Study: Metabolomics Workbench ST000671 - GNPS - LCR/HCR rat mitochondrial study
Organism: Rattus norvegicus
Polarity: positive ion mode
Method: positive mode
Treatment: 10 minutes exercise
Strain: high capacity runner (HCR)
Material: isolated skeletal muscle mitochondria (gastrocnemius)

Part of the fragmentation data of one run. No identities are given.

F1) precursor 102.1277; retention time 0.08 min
dominant, > 33 %: 102.124, 60.045
intermediate, 8–33 %: 60.080
minor, ≤ 8 %: 58.066, 74.094

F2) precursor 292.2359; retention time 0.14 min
dominant, > 33 %: 100.107, 232.056, 209.157, 233.830
intermediate, 8–33 %: 172.022, 128.948, 191.109, 209.142, 149.063, 133.979

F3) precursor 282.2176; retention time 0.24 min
dominant, > 33 %: 222.049, 180.969, 265.117, 183.148, 223.099, 88.110, 240.120, 161.999, 240.139, 219.110, 240.161, 222.084
intermediate, 8–33 %: 181.052, 87.042, 73.025, 101.945, 113.061, 98.971, 199.130, 152.910, 133.081, 237.921

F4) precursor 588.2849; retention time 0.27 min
dominant, > 33 %: 133.079, 177.104, 89.057, 221.127
intermediate, 8–33 %: 73.027, 124.075, 199.116, 265.153, 155.092, 102.063, 397.226, 146.086, 87.041, 309.177, 243.141, 586.618, 547.311, 586.530, 353.204, 564.331, 80.052, 503.283

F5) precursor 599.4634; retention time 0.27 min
dominant, > 33 %: 133.087, 177.112, 89.061, 221.138
intermediate, 8–33 %: 73.030, 597.958, 309.189, 124.081, 146.092, 87.046, 597.878, 265.165, 155.098, 599.459, 199.125, 102.068, 353.219, 243.150, 459.274, 397.245, 591.361, 503.313

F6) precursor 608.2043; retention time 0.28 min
dominant, > 33 %: 133.086, 177.112, 89.061, 221.138, 608.203
intermediate, 8–33 %: 73.030, 606.562, 124.081, 265.163, 155.099, 87.045, 199.124, 606.651, 309.190, 102.067, 503.307, 243.150, 168.106, 146.094, 117.090, 606.470, 371.227

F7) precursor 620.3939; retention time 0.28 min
dominant, > 33 %: 133.086, 177.112, 89.061, 221.138
intermediate, 8–33 %: 73.030, 618.660, 620.389, 124.081, 146.094, 265.164, 199.126, 87.046, 618.751, 309.193, 155.100, 102.068, 618.570, 353.214, 243.153, 168.108, 617.115, 591.355

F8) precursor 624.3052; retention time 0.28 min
dominant, > 33 %: 133.086, 177.112, 89.061, 221.139, 624.302
intermediate, 8–33 %: 73.030, 124.081, 265.164, 199.125, 622.661, 146.095, 622.570, 353.214, 155.098, 87.046, 622.753, 102.069, 397.245, 243.152, 547.326, 621.118, 459.281

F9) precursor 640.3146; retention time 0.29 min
dominant, > 33 %: 133.086, 177.112, 89.061, 221.139
intermediate, 8–33 %: 265.164, 638.669, 640.312, 73.030, 124.081, 146.094, 199.125, 638.766, 87.046, 243.150, 309.190, 155.099, 353.219, 503.311, 175.096, 102.069, 638.581, 459.283

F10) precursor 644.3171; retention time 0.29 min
dominant, > 33 %: 133.086, 177.112, 89.061, 221.138, 644.314
intermediate, 8–33 %: 73.030, 199.124, 265.165, 146.094, 642.586, 124.081, 243.151, 642.674, 642.765, 353.219, 155.099, 397.246, 87.046, 641.036, 641.129, 168.106, 309.192

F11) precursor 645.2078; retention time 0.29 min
dominant, > 33 %: 133.086, 177.112, 645.209, 89.061, 221.138
intermediate, 8–33 %: 635.393, 643.706, 353.219, 73.030, 309.189, 124.079, 643.403, 265.163, 146.094, 155.099, 243.151, 175.096, 199.124, 87.045, 643.301, 591.366, 102.069

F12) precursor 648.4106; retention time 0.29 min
dominant, > 33 %: 133.086, 177.112, 89.061, 221.136
intermediate, 8–33 %: 646.679, 648.407, 124.081, 265.164, 73.030, 199.126, 102.068, 646.768, 87.046, 243.151, 155.100, 146.095, 309.192, 353.212, 168.107, 635.392, 131.070, 646.859

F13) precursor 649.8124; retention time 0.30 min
dominant, > 33 %: 133.086, 177.112, 89.061, 221.137, 647.905
intermediate, 8–33 %: 648.005, 649.807, 265.163, 124.081, 73.030, 353.217, 199.124, 87.045, 155.099, 646.203, 243.152, 309.193, 397.246, 146.095, 102.068, 648.105, 646.302

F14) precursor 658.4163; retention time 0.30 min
dominant, > 33 %: 133.086, 177.111, 658.412, 89.061, 221.139
intermediate, 8–33 %: 73.030, 265.165, 124.080, 87.045, 656.513, 212.133, 199.124, 397.234, 656.910, 102.069, 656.611, 656.710, 415.252, 309.192, 168.106, 243.150, 353.223

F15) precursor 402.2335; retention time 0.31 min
dominant, > 33 %: 385.191
intermediate, 8–33 %: 133.080, 103.035, 177.105
minor, ≤ 8 %: 89.057, 393.232, 339.186, 235.108, 367.180, 384.724, 147.059, 191.082, 87.040, 175.089, 279.129, 131.064, 163.090, 221.133, 297.144

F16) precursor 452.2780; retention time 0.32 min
dominant, > 33 %: 452.276, 443.764
intermediate, 8–33 %: 435.249, 133.086, 177.111, 89.061, 103.039, 434.759
minor, ≤ 8 %: 235.119, 221.140, 265.161, 294.168, 87.045, 147.062, 444.268, 414.752, 131.069, 175.096, 155.099, 199.127, 272.156, 411.215

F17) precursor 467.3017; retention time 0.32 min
dominant, > 33 %: 467.301, 458.787, 450.274, 133.086
intermediate, 8–33 %: 89.061, 177.112, 221.138
minor, ≤ 8 %: 265.165, 199.126, 459.290, 243.152, 309.190, 353.217, 155.099, 73.031, 397.242, 124.081, 428.263, 87.046, 102.069, 450.774, 175.096

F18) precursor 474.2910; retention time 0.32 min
dominant, > 33 %: 474.291, 465.777
intermediate, 8–33 %: 457.263, 133.085, 89.061, 177.112
minor, ≤ 8 %: 103.039, 221.139, 456.776, 250.141, 87.046, 191.092, 265.163, 309.188, 441.270, 199.126, 73.030, 367.195, 466.264, 360.207, 235.121, 455.247

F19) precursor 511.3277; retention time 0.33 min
dominant, > 33 %: 511.327, 502.813
intermediate, 8–33 %: 133.086, 494.300, 177.112, 89.061, 221.139
minor, ≤ 8 %: 503.314, 265.165, 199.125, 353.218, 155.099, 243.152, 309.191, 397.245, 87.045, 124.081, 73.030, 131.070, 175.096, 295.691, 450.274

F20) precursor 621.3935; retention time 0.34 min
dominant, > 33 %: 621.391
intermediate, 8–33 %: 612.878, 133.086
minor, ≤ 8 %: 177.111, 89.061, 604.366, 221.139, 439.040, 613.382, 365.105, 353.220, 265.165, 381.081, 199.125, 243.153, 397.238, 309.188, 87.045, 485.290, 124.082, 529.325, 371.227

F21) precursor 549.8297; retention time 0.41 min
dominant, > 33 %: 549.830, 541.315
intermediate, 8–33 %: 541.259, 497.235, 453.209, 365.156, 409.181
minor, ≤ 8 %: 133.086, 321.132, 177.112, 89.061, 541.818, 240.116, 511.229, 262.129, 353.218, 218.103, 334.193, 277.105, 221.142, 312.184, 284.140

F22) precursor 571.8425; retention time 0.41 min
dominant, > 33 %: 571.844
intermediate, 8–33 %: 563.330, 541.257, 497.237, 453.210, 409.182
minor, ≤ 8 %: 133.086, 365.158, 177.113, 555.263, 89.061, 321.129, 262.131, 240.117, 570.032, 306.155, 284.143, 353.215, 309.190, 563.831, 277.101, 507.270

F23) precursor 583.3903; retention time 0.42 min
dominant, > 33 %: 583.389, 485.214, 574.877
intermediate, 8–33 %: 133.086, 177.112, 89.061
minor, ≤ 8 %: 221.137, 564.363, 547.331, 503.304, 327.200, 534.247, 566.363, 415.253, 371.224, 575.378, 520.331, 259.207, 344.226, 476.308, 459.277, 309.188

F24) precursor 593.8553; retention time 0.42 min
dominant, > 33 %: 593.855
intermediate, 8–33 %: 585.341, 585.282, 541.261
minor, ≤ 8 %: 497.229, 133.085, 409.185, 453.207, 177.112, 365.151, 89.060, 585.845, 262.129, 353.218, 277.102, 309.197, 240.112, 259.208, 284.141, 321.130, 555.256, 306.156

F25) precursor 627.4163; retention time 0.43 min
dominant, > 33 %: 529.239, 627.416
intermediate, 8–33 %: 618.904, 133.085
minor, ≤ 8 %: 177.112, 89.060, 555.304, 608.386, 221.139, 591.359, 341.084, 583.307, 578.280, 610.389, 371.235, 432.278, 265.164, 503.301, 619.403, 459.288

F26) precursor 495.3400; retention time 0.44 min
dominant, > 33 %: 495.337, 486.825
intermediate, 8–33 %: 133.085, 478.311, 177.111, 89.060, 415.251, 221.137, 327.201, 283.176, 371.229, 459.282
minor, ≤ 8 %: 476.305, 147.080, 239.146, 487.326, 259.206, 191.104, 432.277, 57.073, 199.124, 300.202

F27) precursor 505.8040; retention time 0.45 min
dominant, > 33 %: 505.804, 497.291
intermediate, 8–33 %: 497.235, 453.208, 321.129, 365.160, 409.180, 177.111
minor, ≤ 8 %: 133.086, 89.061, 240.116, 497.790, 277.105, 309.190, 334.190, 353.210, 221.140, 441.224, 284.140, 233.200, 57.072, 488.282

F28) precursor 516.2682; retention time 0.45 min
dominant, > 33 %: 516.265
intermediate, 8–33 %: 387.160
minor, ≤ 8 %: 117.019, 161.042, 249.091, 499.290, 277.214, 103.040, 121.066, 147.080, 165.091, 209.115, 271.150, 233.183, 233.191, 135.085, 205.070, 335.221, 221.113, 223.095, 514.651, 253.138

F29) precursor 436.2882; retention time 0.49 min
dominant, > 33 %: 436.289
intermediate, 8–33 %: 427.776, 277.216, 371.712, 103.040
minor, ≤ 8 %: 233.188, 133.086, 57.073, 119.050, 432.283, 279.150, 283.116, 87.046, 121.065, 147.080, 253.123, 89.061, 219.120, 289.215, 221.135, 147.064, 191.095

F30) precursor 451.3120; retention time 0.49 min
dominant, > 33 %: 451.313, 442.800, 434.288
intermediate, 8–33 %: 133.086, 89.061, 177.112, 283.174, 239.150, 391.179, 415.254, 195.124, 147.082, 221.137, 371.228, 315.217
minor, ≤ 8 %: 432.279, 443.301, 259.203, 327.203, 293.203, 367.757, 57.073

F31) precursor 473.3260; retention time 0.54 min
dominant, > 33 %: 473.324, 464.812
intermediate, 8–33 %: 133.086, 456.301, 177.111, 89.061, 415.253
minor, ≤ 8 %: 239.147, 283.173, 221.139, 353.216, 371.221, 327.197, 195.121, 459.276, 191.106, 199.126, 147.081, 295.691, 397.246, 315.214, 57.072

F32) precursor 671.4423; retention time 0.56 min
dominant, > 33 %: 671.442
intermediate, 8–33 %: 662.929, 133.085
minor, ≤ 8 %: 177.112, 89.061, 652.409, 221.137, 608.385, 476.310, 503.300, 547.329, 663.429, 591.358, 520.330, 564.355, 459.278, 432.282, 309.191, 265.164, 415.256, 397.241, 635.385

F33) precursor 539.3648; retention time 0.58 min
dominant, > 33 %: 539.365, 530.852
intermediate, 8–33 %: 133.086, 177.113, 89.061
minor, ≤ 8 %: 474.791, 522.341, 327.201, 221.139, 277.218, 531.350, 371.229, 503.301, 233.190, 520.337, 479.230, 459.278, 147.080, 415.251, 265.164, 344.226, 259.205

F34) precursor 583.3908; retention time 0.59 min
dominant, > 33 %: 583.392, 574.879
intermediate, 8–33 %: 133.086, 177.113
minor, ≤ 8 %: 89.061, 277.216, 221.139, 518.818, 564.361, 575.381, 233.190, 566.364, 371.224, 415.250, 547.332, 503.308, 459.281, 327.199, 147.081, 259.206, 265.164, 175.098

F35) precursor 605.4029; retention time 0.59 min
dominant, > 33 %: 605.402
intermediate, 8–33 %: 596.889, 133.086
minor, ≤ 8 %: 177.113, 89.061, 221.139, 277.217, 564.359, 547.332, 503.309, 233.189, 265.163, 415.251, 540.827, 591.356, 597.393, 520.329, 476.218, 588.377, 432.285, 259.204, 388.251

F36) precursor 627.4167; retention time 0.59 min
dominant, > 33 %: 627.417
intermediate, 8–33 %: 618.903, 133.086, 177.112
minor, ≤ 8 %: 89.061, 221.138, 608.385, 459.278, 503.303, 564.359, 619.404, 476.308, 591.358, 432.277, 547.326, 371.227, 610.388, 520.330, 415.252, 265.165, 562.838, 175.096

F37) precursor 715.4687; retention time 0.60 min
dominant, > 33 %: 715.468
intermediate, 8–33 %: 706.954
minor, ≤ 8 %: 133.086, 177.112, 696.430, 608.379, 89.061, 652.417, 707.457, 591.356, 221.137, 635.388, 520.334, 503.308, 679.411, 432.282, 265.164, 459.276, 564.365, 547.333, 415.252, 476.313

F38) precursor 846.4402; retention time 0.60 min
dominant, > 33 %: 415.211, 432.237
intermediate, 8–33 %: 846.436, 119.086
minor, ≤ 8 %: 281.139, 135.081

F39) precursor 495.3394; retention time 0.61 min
dominant, > 33 %: 495.338, 486.824
intermediate, 8–33 %: 133.086, 177.111, 89.060, 430.760, 478.310
minor, ≤ 8 %: 221.135, 283.173, 233.190, 277.217, 476.300, 147.080, 327.199, 121.065, 487.326, 415.250, 435.204, 371.223, 459.278, 57.073, 239.147

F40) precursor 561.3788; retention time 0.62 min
dominant, > 33 %: 561.377, 552.864
intermediate, 8–33 %: 133.086, 177.111
minor, ≤ 8 %: 89.061, 496.803, 277.215, 221.137, 233.188, 553.366, 544.351, 415.254, 327.203, 503.304, 520.333, 121.065, 459.279, 371.228, 547.330, 147.080, 265.162, 353.216

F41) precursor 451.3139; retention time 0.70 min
dominant, > 33 %: 451.312, 442.799, 386.736
intermediate, 8–33 %: 133.086, 277.215, 89.061, 121.065, 177.112, 57.072, 233.189, 165.089, 434.286, 221.137
minor, ≤ 8 %: 147.079, 378.224, 209.117, 443.300, 415.249, 371.227, 175.095, 265.164, 309.190

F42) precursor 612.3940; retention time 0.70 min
dominant, > 33 %: 612.393
intermediate, 8–33 %: 603.879
minor, ≤ 8 %: 277.216, 133.085, 604.378, 177.112, 547.814, 89.061, 233.189, 303.235, 121.065, 581.859, 165.092, 103.037, 595.364, 259.206, 191.092, 87.045, 610.441, 131.071, 57.073, 265.167

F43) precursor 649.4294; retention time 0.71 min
dominant, > 33 %: 649.428
intermediate, 8–33 %: 640.915
minor, ≤ 8 %: 133.086, 177.111, 89.061, 641.421, 221.138, 415.256, 564.358, 608.385, 199.126, 459.271, 131.070, 233.190, 353.214, 647.363, 265.167, 520.334, 547.341, 371.232, 277.216, 432.273

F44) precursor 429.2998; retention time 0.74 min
dominant, > 33 %: 429.303, 420.788
intermediate, 8–33 %: 364.725, 133.086, 121.066, 57.074, 89.062, 277.216, 165.091, 177.112, 233.191, 209.118
minor, ≤ 8 %: 147.080, 221.138, 356.211, 412.274, 415.255, 113.134, 321.242, 191.105, 371.227, 175.095

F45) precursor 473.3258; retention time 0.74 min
dominant, > 33 %: 473.326, 464.813, 408.751
intermediate, 8–33 %: 133.086, 277.216, 177.111, 89.061, 121.065, 233.189, 57.073, 165.091
minor, ≤ 8 %: 221.138, 147.080, 400.238, 209.118, 456.299, 459.279, 265.165, 309.188, 321.242, 87.045, 175.097

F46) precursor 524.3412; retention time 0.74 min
dominant, > 33 %: 524.340, 515.827
intermediate, 8–33 %: 459.765
minor, ≤ 8 %: 133.086, 277.216, 233.189, 121.064, 89.061, 57.073, 147.077, 165.092, 321.248, 87.044, 177.114, 191.091, 103.041, 131.072, 516.330, 460.265, 235.119, 473.268, 455.251

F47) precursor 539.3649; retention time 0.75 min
dominant, > 33 %: 539.366, 530.854
intermediate, 8–33 %: 133.086, 474.791, 177.112, 277.215, 89.061
minor, ≤ 8 %: 233.189, 531.354, 221.139, 121.065, 57.073, 522.340, 165.090, 147.080, 503.306, 175.097, 353.217, 199.126, 309.192, 265.165, 371.225

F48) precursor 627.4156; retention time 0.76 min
dominant, > 33 %: 627.414
intermediate, 8–33 %: 618.901
minor, ≤ 8 %: 133.087, 177.112, 89.061, 277.219, 233.184, 221.140, 562.838, 165.090, 503.303, 345.744, 625.425, 175.099, 57.074, 265.165, 397.253, 131.069, 235.130, 283.172, 608.362, 321.243

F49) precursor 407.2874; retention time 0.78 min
dominant, > 33 %: 407.288, 398.775
intermediate, 8–33 %: 57.073, 133.086, 121.065, 277.216, 89.061, 233.189, 342.711, 165.090, 177.112, 147.080
minor, ≤ 8 %: 334.199, 209.117, 221.138, 113.133, 321.241, 390.262, 399.277, 87.045, 149.095, 265.166

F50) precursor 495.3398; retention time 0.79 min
dominant, > 33 %: 495.339, 486.826
intermediate, 8–33 %: 430.763, 133.086, 277.215, 177.112, 89.060, 233.190, 121.065
minor, ≤ 8 %: 57.072, 165.090, 487.325, 221.136, 147.080, 321.242, 265.163, 209.118, 422.250, 353.217, 87.044, 459.280, 175.095

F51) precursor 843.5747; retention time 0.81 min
dominant, > 33 %: 843.573
intermediate, 8–33 %: 826.548
minor, ≤ 8 %: 825.547, 133.086, 278.220, 277.217, 177.110, 279.222, 234.194, 840.879

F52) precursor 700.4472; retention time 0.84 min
dominant, > 33 %: 700.438
minor, ≤ 8 %: 691.923, 277.211, 177.111, 165.088, 635.864, 89.060, 133.089, 121.066, 235.130, 103.046, 175.101

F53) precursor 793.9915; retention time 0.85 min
dominant, > 33 %: 777.528, 205.107, 59.062, 277.225, 175.052
intermediate, 8–33 %: 277.207, 233.187, 752.542

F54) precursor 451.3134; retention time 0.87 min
dominant, > 33 %: 451.315, 442.801, 386.738
intermediate, 8–33 %: 121.065, 133.087, 277.217, 57.073, 177.112, 89.061, 233.190, 165.090, 378.225
minor, ≤ 8 %: 209.117, 221.138, 147.081, 443.306, 265.163, 113.133, 131.071, 175.096, 309.188, 321.244

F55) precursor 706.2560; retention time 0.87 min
dominant, > 33 %: 689.429
intermediate, 8–33 %: 277.209, 689.380, 481.277, 221.137, 219.128, 647.407, 233.190
minor, ≤ 8 %: 275.185, 219.084, 121.067

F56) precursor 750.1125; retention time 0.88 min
dominant, > 33 %: 733.446, 733.480, 59.062
intermediate, 8–33 %: 177.132, 691.470, 177.108, 59.067

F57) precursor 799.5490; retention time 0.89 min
dominant, > 33 %: 799.547
intermediate, 8–33 %: 782.521
minor, ≤ 8 %: 781.518, 278.220, 133.086, 277.216, 177.111, 279.223, 234.194, 233.188, 134.089, 89.061

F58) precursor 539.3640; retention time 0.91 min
dominant, > 33 %: 539.366, 530.853
intermediate, 8–33 %: 474.790, 277.216, 133.086
minor, ≤ 8 %: 233.191, 89.061, 177.112, 121.065, 531.354, 57.073, 221.138, 165.091, 147.081, 321.246, 309.188, 175.097, 265.164, 87.046, 209.116, 441.268, 475.296

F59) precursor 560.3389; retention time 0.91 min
dominant, > 33 %: 560.342
intermediate, 8–33 %: 543.309, 431.189, 525.297, 335.222
minor, ≤ 8 %: 103.039, 277.214, 267.124, 191.086, 278.223, 379.244, 233.190, 291.197, 165.093, 235.119, 223.105, 249.098, 413.177, 448.257, 177.114, 57.073, 205.069

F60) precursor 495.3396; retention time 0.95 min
dominant, > 33 %: 495.340, 486.825
intermediate, 8–33 %: 430.763, 133.086, 277.216, 89.061, 233.191, 121.065, 177.113
minor, ≤ 8 %: 57.072, 165.091, 221.138, 487.328, 147.081, 422.251, 209.118, 131.070, 321.242, 175.096, 265.165, 309.187, 87.046
